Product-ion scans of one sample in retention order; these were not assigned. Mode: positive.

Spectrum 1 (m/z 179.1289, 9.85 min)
M/Z        RA
179.1289   157
162.1025   80
138.1022   80
137.0821   1000
136.0874   47
121.0762   28
120.0557   37
111.0919   44
110.0714   35

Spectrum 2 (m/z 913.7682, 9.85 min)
M/Z        RA
493.2641   203
339.0934   208
325.0771   602
274.9888   250
270.9936   294
268.9777   424
256.9781   424
254.9987   819
254.9626   1000
240.9834   671

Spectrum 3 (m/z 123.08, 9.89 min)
M/Z        RA
123.1166   30
123.0917   622
123.0794   1000
123.0675   142
122.0705   19

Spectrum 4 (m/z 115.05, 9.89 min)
M/Z        RA
115.1232   231
115.0950   1000
115.0868   306
115.0756   248
115.0503   689

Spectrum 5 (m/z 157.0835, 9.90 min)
M/Z        RA
157.0839   493
140.1183   38
139.1116   40
133.9745   208
121.1003   25
115.9642   1000
111.1169   27
111.0917   50
111.0812   36
111.0746   49

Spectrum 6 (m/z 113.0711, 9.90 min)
M/Z        RA
113.1074   1000
113.0903   890
113.0836   163
113.0712   861
113.0597   110

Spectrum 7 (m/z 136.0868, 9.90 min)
M/Z        RA
136.0868   1000
129.8407   8
121.0646   8
119.0604   78
109.0763   292
109.0107   35
108.0559   13
107.0606   17

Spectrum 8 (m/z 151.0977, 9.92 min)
M/Z        RA
151.0977   1000
134.0711   92
124.0869   136
111.0793   641
110.0715   433
109.0763   61
109.0646   21
107.0859   32
107.0606   19
105.0701   20

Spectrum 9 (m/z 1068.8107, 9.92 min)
M/Z        RA
601.4850   925
433.2975   1000
409.1701   403
325.0773   593
297.0993   236
281.1042   502
267.0895   238
229.0013   971
213.0060   264
147.1198   303

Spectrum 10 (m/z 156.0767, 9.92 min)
M/Z        RA
139.0739   173
138.0659   23
115.1057   25
114.0665   145
110.0715   1000

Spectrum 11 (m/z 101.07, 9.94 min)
M/Z        RA
101.1076   288
101.0792   186
101.0713   1000
101.0349   616

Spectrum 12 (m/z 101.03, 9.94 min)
M/Z        RA
101.1076   290
101.0792   142
101.0713   1000
101.0349   616

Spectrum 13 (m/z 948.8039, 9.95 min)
M/Z        RA
769.6726   780
601.4847   661
325.0770   222
281.1052   184
254.9990   172
254.9623   182
247.0115   236
229.0011   1000
214.9856   285
213.0061   256

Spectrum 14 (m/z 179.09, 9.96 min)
M/Z        RA
179.0926   240
162.1024   64
155.9744   32
138.1026   75
137.0821   1000
136.0869   46
121.0762   29
120.0556   39
111.0919   30
110.0714   41

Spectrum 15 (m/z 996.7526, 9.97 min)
M/Z        RA
601.4843   812
433.2975   648
409.1737   325
339.0918   354
325.0771   660
293.1401   345
281.1058   406
229.0011   1000
209.0475   369
147.1197   505

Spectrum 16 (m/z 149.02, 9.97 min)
M/Z        RA
149.0233   1000
140.0818   136
131.0494   33
122.0714   443
121.0286   145
109.0638   17
108.0685   32
108.0560   94
107.0607   68
105.0338   364

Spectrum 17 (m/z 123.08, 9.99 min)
M/Z        RA
123.0793   1000
112.9078   47

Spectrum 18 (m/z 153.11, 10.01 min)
M/Z        RA
153.1132   556
136.0869   314
135.9701   39
117.9594   50
112.0872   1000
112.0358   41
111.0919   231
111.0803   52
110.0716   106
101.0112   31

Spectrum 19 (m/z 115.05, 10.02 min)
M/Z        RA
115.1232   263
115.0949   1000
115.0868   392
115.0754   202
115.0502   876

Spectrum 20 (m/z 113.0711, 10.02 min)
M/Z        RA
113.0711   1000
107.3465   25

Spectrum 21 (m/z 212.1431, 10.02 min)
M/Z        RA
212.1431   1000
181.1015   207
170.1903   25
120.0808   229

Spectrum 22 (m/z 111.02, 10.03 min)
M/Z        RA
111.0919   1000
111.0677   27
111.0553   12
110.0714   49

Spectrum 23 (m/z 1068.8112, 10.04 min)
M/Z        RA
601.4855   838
433.2981   930
409.1702   410
339.0929   277
325.0757   566
281.1050   484
267.0897   319
254.9630   293
229.0007   1000
147.1199   463

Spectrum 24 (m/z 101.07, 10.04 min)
M/Z        RA
101.1077   271
101.0794   165
101.0714   1000
101.0349   660

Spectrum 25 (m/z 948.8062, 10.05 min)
M/Z        RA
769.6718   699
601.4855   717
325.0764   223
281.1051   193
254.9984   187
254.9624   213
247.0114   217
229.0011   1000
214.9854   310
213.0060   277

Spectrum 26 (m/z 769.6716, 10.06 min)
M/Z        RA
769.6741   115
248.9922   94
247.0116   204
232.9962   153
230.9808   88
229.0011   1000
214.9854   406
213.0064   310
198.9908   96
197.0109   109

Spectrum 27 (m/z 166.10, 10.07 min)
M/Z        RA
166.0972   500
151.0755   31
148.1118   27
148.0869   38
142.9668   141
125.0710   97
124.0869   1000
115.9642   74

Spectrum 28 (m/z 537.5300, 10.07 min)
M/Z        RA
299.3049   115
299.0618   47
282.2787   1000
281.2947   201

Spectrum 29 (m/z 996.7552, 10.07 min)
M/Z        RA
601.4844   742
433.2983   636
409.1705   369
339.0925   293
325.0763   521
293.1414   333
281.1051   314
229.0013   1000
209.0477   376
147.1198   518

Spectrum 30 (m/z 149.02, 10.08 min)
M/Z        RA
149.0232   1000
140.0818   113
132.0556   32
131.0491   38
122.0714   410
121.0286   160
108.0682   47
108.0558   62
107.0604   76
105.0337   305

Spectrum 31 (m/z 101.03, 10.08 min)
M/Z        RA
101.1077   290
101.0792   151
101.0714   1000
101.0349   570

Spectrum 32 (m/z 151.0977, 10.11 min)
M/Z        RA
151.0976   1000
134.0711   110
133.1011   25
124.0869   134
111.0793   643
110.0715   467
109.1012   17
109.0761   79
107.0858   32
107.0607   19

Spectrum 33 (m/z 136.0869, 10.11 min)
M/Z        RA
136.0868   1000
121.0884   10
121.0642   15
119.0602   66
109.0763   304
109.0109   9
107.0604   19

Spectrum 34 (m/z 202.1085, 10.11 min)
M/Z        RA
202.1086   673
179.0928   205
178.9588   46
175.0976   165
162.0903   152
161.0818   1000
134.0712   114
128.9508   59
120.0555   143
114.9562   75

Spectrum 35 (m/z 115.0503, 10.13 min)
M/Z        RA
115.1235   93
115.0949   1000
115.0868   300
115.0754   257
115.0505   646

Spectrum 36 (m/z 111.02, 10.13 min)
M/Z        RA
111.0919   1000
111.0675   25
111.0562   16
111.0442   7
110.0715   50

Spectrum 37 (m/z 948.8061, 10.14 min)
M/Z        RA
769.6725   775
601.4849   664
325.0771   210
281.1055   187
267.0898   193
254.9625   206
247.0115   256
229.0010   1000
214.9854   287
213.0062   316

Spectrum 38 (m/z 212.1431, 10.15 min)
M/Z        RA
212.1431   1000
197.1319   84
181.1006   234
170.1912   25
170.0815   25
144.9820   21
120.0809   236

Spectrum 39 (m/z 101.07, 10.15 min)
M/Z        RA
101.1077   256
101.0793   140
101.0714   1000
101.0349   659

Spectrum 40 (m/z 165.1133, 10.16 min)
M/Z        RA
165.1134   1000
148.0867   351
138.1022   90
125.0947   147
124.0870   643
123.0916   145
123.0663   111
122.0713   184
111.0919   157
107.0606   87

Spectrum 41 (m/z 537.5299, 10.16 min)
M/Z        RA
300.0611   39
299.3047   117
299.0617   45
282.2786   1000
281.2942   216

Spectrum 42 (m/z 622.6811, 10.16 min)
M/Z        RA
534.5955   168
520.5814   181
510.5594   581
494.5675   345
492.5496   484
468.5142   129
464.5175   358
296.3311   542
282.3151   1000
254.2838   632

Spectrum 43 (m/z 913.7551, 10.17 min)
M/Z        RA
339.0926   250
325.0766   610
274.9887   232
272.9727   167
270.9937   360
268.9779   438
256.9781   466
254.9987   745
254.9624   1000
240.9829   799

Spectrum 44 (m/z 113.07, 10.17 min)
M/Z        RA
113.1075   1000
113.0903   839
113.0838   151
113.0712   818
113.0598   145

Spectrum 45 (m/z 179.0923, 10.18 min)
M/Z        RA
179.0926   244
162.1021   60
161.0817   31
138.1024   68
137.0820   1000
136.0872   39
120.0558   38
110.0716   39

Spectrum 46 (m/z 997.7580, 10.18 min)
M/Z        RA
602.4871   553
601.4811   417
434.2989   404
433.2978   454
410.1684   310
325.0764   370
293.1403   319
281.1060   314
229.0011   1000
147.1198   544

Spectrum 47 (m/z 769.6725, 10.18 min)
M/Z        RA
769.6763   117
435.2760   54
248.9914   97
247.0115   241
232.9958   174
229.0011   1000
214.9854   433
213.0064   300
198.9906   80
197.0120   154

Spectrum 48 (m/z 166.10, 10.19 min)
M/Z        RA
166.0972   492
148.1119   34
148.0867   35
142.9668   137
125.0822   34
125.0710   89
124.0870   1000
115.9643   41

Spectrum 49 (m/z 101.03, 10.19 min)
M/Z        RA
101.1077   243
101.0792   162
101.0713   1000
101.0349   658

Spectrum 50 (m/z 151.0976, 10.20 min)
M/Z        RA
151.0977   1000
134.0712   86
133.1012   25
124.0871   142
111.0793   653
110.0715   486
109.0764   80
109.0646   19
107.0857   39
107.0606   19

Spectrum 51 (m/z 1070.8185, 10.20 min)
M/Z        RA
603.4838   270
601.4843   709
433.2977   847
325.0768   349
297.0993   280
281.1051   433
267.0898   276
229.0011   1000
213.0069   311
147.1200   256

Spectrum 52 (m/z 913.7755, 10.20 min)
M/Z        RA
339.0933   157
327.0928   144
325.0773   417
274.9887   209
270.9943   304
268.9780   377
256.9781   336
254.9987   711
254.9624   1000
240.9829   609

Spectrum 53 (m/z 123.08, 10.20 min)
M/Z        RA
123.1172   35
123.0918   623
123.0794   1000
123.0665   132
123.0582   23

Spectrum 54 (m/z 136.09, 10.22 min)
M/Z        RA
136.0868   1000
119.0603   81
109.0763   320
109.0106   15
107.0602   10

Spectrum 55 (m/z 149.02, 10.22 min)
M/Z        RA
149.0233   1000
140.0820   108
131.0490   41
122.0714   367
121.0647   17
121.0284   159
108.0684   41
108.0561   86
107.0608   87
105.0338   391

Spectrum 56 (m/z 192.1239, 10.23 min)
M/Z        RA
192.1242   1000
175.0980   319
152.1057   174
151.0977   554
150.1025   190
149.0822   123
112.0872   201
111.0796   217
110.0715   477
109.0765   168

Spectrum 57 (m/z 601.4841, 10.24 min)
M/Z        RA
283.0846   89
267.0894   108
247.0113   201
232.9955   156
230.9808   87
229.0011   1000
214.9853   414
213.0063   319
198.9906   123
197.0111   152

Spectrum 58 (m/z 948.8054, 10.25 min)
M/Z        RA
769.6720   757
601.4860   677
325.0776   212
281.1054   190
254.9987   199
254.9623   224
247.0117   237
229.0012   1000
214.9854   290
213.0061   316

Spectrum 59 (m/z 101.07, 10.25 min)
M/Z        RA
101.1077   314
101.0793   175
101.0713   1000
101.0349   612

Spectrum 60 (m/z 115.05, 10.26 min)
M/Z        RA
115.0503   1000
109.0876   82

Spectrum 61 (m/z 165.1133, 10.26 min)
M/Z        RA
165.1134   1000
148.0867   358
138.1023   81
125.0947   102
124.0870   580
123.0919   104
123.0667   90
122.0714   168
111.0918   106
107.0607   62

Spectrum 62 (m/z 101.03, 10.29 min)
M/Z        RA
101.1077   284
101.0793   147
101.0713   1000
101.0349   599

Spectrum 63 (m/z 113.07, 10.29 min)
M/Z        RA
113.0711   1000
107.0237   30

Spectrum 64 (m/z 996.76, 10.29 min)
M/Z        RA
601.4854   886
433.2986   763
409.1705   437
339.0915   447
325.0766   729
293.1410   455
281.1048   534
229.0012   1000
209.0477   458
147.1200   525

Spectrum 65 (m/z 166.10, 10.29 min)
M/Z        RA
166.0973   500
148.1120   31
148.0866   32
142.9668   109
125.0822   30
125.0710   85
124.0870   1000
123.0916   27
115.9642   56

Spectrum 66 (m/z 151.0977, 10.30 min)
M/Z        RA
151.0976   1000
134.0712   126
124.0869   134
111.0793   677
110.0715   474
109.1015   20
109.0764   77
107.0860   44

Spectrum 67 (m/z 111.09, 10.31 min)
M/Z        RA
111.0919   1000
111.0676   16
111.0556   11
110.0714   40

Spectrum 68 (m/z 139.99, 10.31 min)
M/Z        RA
123.0917   145
123.0553   39
122.0714   484
116.9721   1000
112.0870   33
111.0918   40

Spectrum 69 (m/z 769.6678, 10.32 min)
M/Z        RA
769.6673   93
248.9922   71
247.0114   220
232.9960   173
230.9800   78
229.0012   1000
214.9854   400
213.0061   298
198.9910   109
197.0110   156

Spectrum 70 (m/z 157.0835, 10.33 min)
M/Z        RA
157.0838   717
139.1116   48
133.9744   207
121.1009   38
115.9642   1000
111.0810   26

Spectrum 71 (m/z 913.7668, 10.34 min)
M/Z        RA
493.2684   197
339.0925   211
325.0771   619
274.9892   324
270.9937   417
268.9774   521
256.9780   414
254.9987   885
254.9623   1000
240.9834   857

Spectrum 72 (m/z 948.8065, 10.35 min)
M/Z        RA
769.6722   736
601.4855   662
325.0769   216
281.1051   191
254.9987   186
254.9625   206
247.0119   206
229.0012   1000
214.9853   280
213.0059   305

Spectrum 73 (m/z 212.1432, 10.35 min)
M/Z        RA
212.1431   1000
207.8200   27
197.1327   38
181.1013   294
170.1904   44
120.0812   304

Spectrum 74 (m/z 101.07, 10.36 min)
M/Z        RA
101.1077   286
101.0793   180
101.0713   1000
101.0349   542

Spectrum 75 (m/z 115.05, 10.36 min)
M/Z        RA
115.0504   1000
106.0756   89

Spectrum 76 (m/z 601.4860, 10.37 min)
M/Z        RA
601.4849   78
283.0849   97
267.0899   104
247.0117   245
232.9964   173
229.0012   1000
214.9856   386
213.0062   283
198.9909   91
197.0111   135

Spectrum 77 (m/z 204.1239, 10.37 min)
M/Z        RA
204.1223   1000
187.0976   344
177.1140   197
164.1055   199
163.0973   591
162.1024   212
146.0709   107
136.0870   203
124.0871   113
122.0712   252

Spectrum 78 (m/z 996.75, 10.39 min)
M/Z        RA
601.4861   695
433.2981   570
409.1711   350
339.0908   281
325.0773   491
293.1416   381
281.1057   383
229.0012   1000
209.0477   382
147.1199   425

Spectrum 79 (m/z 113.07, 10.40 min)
M/Z        RA
113.0713   1000
100.0237   32

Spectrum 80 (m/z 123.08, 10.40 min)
M/Z        RA
123.0794   1000
109.5105   32

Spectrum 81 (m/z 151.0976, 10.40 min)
M/Z        RA
151.0977   1000
134.0712   109
124.0870   133
111.0793   657
110.0715   455
109.1013   20
109.0764   73
109.0647   19
107.0860   44

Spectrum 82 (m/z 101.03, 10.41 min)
M/Z        RA
101.1077   257
101.0792   141
101.0713   1000
101.0349   610

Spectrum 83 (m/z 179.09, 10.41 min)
M/Z        RA
179.0926   203
162.1021   48
161.0823   25
155.9744   29
138.1022   54
137.0821   1000
136.0871   39
120.0559   37
110.0716   26

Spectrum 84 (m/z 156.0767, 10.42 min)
M/Z        RA
139.0739   324
114.0665   180
110.0715   1000

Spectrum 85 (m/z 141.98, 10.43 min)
M/Z        RA
131.9746   28
125.1073   115
118.9675   670
113.9638   160
112.0871   26
101.0711   48
100.9574   113
100.0872   173
100.0509   1000

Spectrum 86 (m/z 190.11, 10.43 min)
M/Z        RA
190.1085   1000
173.0822   296
167.0066   390
163.0979   199
150.0901   517
149.0822   497
149.0233   467
148.9958   207
148.0867   239
122.0712   220

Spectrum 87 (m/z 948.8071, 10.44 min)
M/Z        RA
769.6721   702
601.4854   688
325.0764   223
281.1050   235
254.9985   190
254.9622   205
247.0117   205
229.0011   1000
214.9855   324
213.0061   301

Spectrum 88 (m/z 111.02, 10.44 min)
M/Z        RA
111.0919   1000
111.0677   33
111.0556   15
111.0442   11
110.0715   40

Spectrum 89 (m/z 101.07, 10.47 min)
M/Z        RA
101.1076   206
101.0792   126
101.0713   1000
101.0348   598

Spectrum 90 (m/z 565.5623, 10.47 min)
M/Z        RA
327.3370   107
310.3098   1000
309.3260   193
299.3054   122
282.2788   927
281.2947   255

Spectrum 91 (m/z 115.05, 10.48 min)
M/Z        RA
115.1232   133
115.0947   1000
115.0870   163
115.0757   126
115.0502   484

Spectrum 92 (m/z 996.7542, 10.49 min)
M/Z        RA
601.4849   786
433.2980   589
409.1718   352
339.0928   252
325.0764   416
293.1410   381
281.1049   334
229.0010   1000
209.0481   359
147.1198   498

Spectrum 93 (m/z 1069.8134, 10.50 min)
M/Z        RA
602.4853   648
601.4847   521
434.3011   570
433.2968   857
339.0911   366
325.0770   400
283.0839   299
267.0895   389
229.0010   1000
147.1199   443

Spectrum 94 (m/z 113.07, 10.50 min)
M/Z        RA
113.1075   1000
113.0903   896
113.0839   151
113.0712   938

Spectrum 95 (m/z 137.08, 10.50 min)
M/Z        RA
137.0820   1000
120.0556   53
110.0789   24
110.0716   186
109.0654   22

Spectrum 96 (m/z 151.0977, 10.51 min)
M/Z        RA
151.0977   1000
134.0712   87
133.1008   23
124.0870   147
111.0793   655
110.0715   452
109.0763   86
109.0647   19
107.0858   41
105.0700   21

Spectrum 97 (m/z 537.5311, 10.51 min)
M/Z        RA
300.0616   30
299.3051   121
299.0628   28
282.2787   1000
281.2947   235

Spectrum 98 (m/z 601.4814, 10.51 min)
M/Z        RA
283.0846   101
267.0887   86
247.0119   238
232.9964   154
230.9801   110
229.0011   1000
214.9854   375
213.0061   279
198.9909   138
197.0109   138

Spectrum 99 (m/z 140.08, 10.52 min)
M/Z        RA
140.0818   908
123.0917   160
123.0554   48
122.0714   565
116.9721   1000
112.0873   29
111.0918   49

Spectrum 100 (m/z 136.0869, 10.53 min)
M/Z        RA
136.0868   1000
119.0605   72
109.0763   258
109.0110   11
107.0603   18

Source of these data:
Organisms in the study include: Homo sapiens, Felis catus
Instrument: qExactive
Method: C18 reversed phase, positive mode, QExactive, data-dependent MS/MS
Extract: 70% methanol swab extract
Data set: Fermentation Festival Samples GNPS
Keywords: Fermentation
